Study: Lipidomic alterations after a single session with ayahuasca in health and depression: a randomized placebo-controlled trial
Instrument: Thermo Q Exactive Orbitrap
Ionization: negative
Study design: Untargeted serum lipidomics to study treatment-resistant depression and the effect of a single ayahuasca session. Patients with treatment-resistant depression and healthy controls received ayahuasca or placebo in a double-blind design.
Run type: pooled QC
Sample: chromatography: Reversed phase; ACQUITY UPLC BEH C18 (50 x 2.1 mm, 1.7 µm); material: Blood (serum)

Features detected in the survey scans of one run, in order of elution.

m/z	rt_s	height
336.9096	43	1.7e5
148.9701	43	1.5e5
143.9914	43	1.4e5
255.6311	43	1.1e5
496.8899	43	1.1e5
194.9398	43	1.0e5
556.8564	43	9.8e4
181.0094	43	7.6e4
297.0080	43	7.4e4
478.9337	43	7.4e4
141.0110	43	3.2e5
140.9129	43	2.1e5
140.9718	43	1.6e5
165.0054	44	2.9e5
330.8615	44	1.4e5
192.9467	44	1.2e5
254.8822	45	4.2e5
169.8339	45	4.0e5
256.9194	45	4.0e5
136.8631	45	3.9e5
270.7981	45	3.6e5
167.8367	45	3.2e5
126.9051	45	3.1e5
181.0003	45	3.0e5
132.9544	45	2.9e5
279.9178	45	2.2e5
425.0535	45	2.1e5
144.9621	45	1.9e5
230.0123	45	1.8e5
260.8733	45	1.4e5
468.6910	45	1.4e5
297.1707	45	1.2e5
140.9865	45	1.2e5
238.8530	45	1.1e5
345.1555	45	1.0e5
255.1239	45	1.0e5
526.6490	45	8.1e4
219.0873	45	7.6e4
443.2429	45	7.3e4
188.0353	46	4.2e5
192.9585	46	4.2e5
236.8563	46	4.0e5
156.9158	46	3.6e5
165.0193	46	3.5e5
152.8836	46	3.3e5
255.0876	46	3.3e5
266.8039	46	3.3e5
150.8866	46	3.2e5
189.0406	46	3.2e5
131.0350	46	3.2e5
294.8148	46	3.0e5
292.8180	46	2.6e5
174.9373	46	2.5e5
216.9092	46	2.4e5
147.0298	46	2.2e5
171.8317	46	2.1e5
352.7732	46	2.1e5
263.1036	46	2.0e5
326.7595	46	2.0e5
437.1452	46	2.0e5
350.7764	46	1.6e5
243.0873	46	1.6e5
318.8318	46	1.5e5
115.0037	46	1.5e5
178.8976	46	1.4e5
328.7565	46	1.4e5
427.0503	46	1.3e5
194.9555	46	1.3e5
240.9788	46	1.3e5
257.1030	46	1.2e5
133.9917	46	1.1e5
203.0561	46	1.1e5
413.2001	46	1.1e5
141.0033	46	1.1e5
354.7703	46	9.5e4
229.1080	46	9.4e4
217.0716	46	9.1e4
253.1444	46	8.5e4
153.0193	46	8.2e4
313.1653	46	7.7e4
182.0458	46	7.7e4
285.2073	46	7.7e4
188.0065	46	7.6e4
183.0159	46	6.6e4
178.9632	46	4.1e5
259.0282	46	3.9e5
178.0509	46	3.9e5
239.0921	46	3.8e5
201.1133	46	3.8e5
213.0223	46	2.2e5
245.1028	46	2.1e5
202.9969	46	2.0e5
201.0769	46	1.6e5
231.0873	46	1.5e5
251.9808	46	1.5e5
243.1601	46	1.4e5
410.7318	46	1.3e5
376.7906	46	1.1e5
175.0611	46	1.1e5
273.0981	46	1.0e5
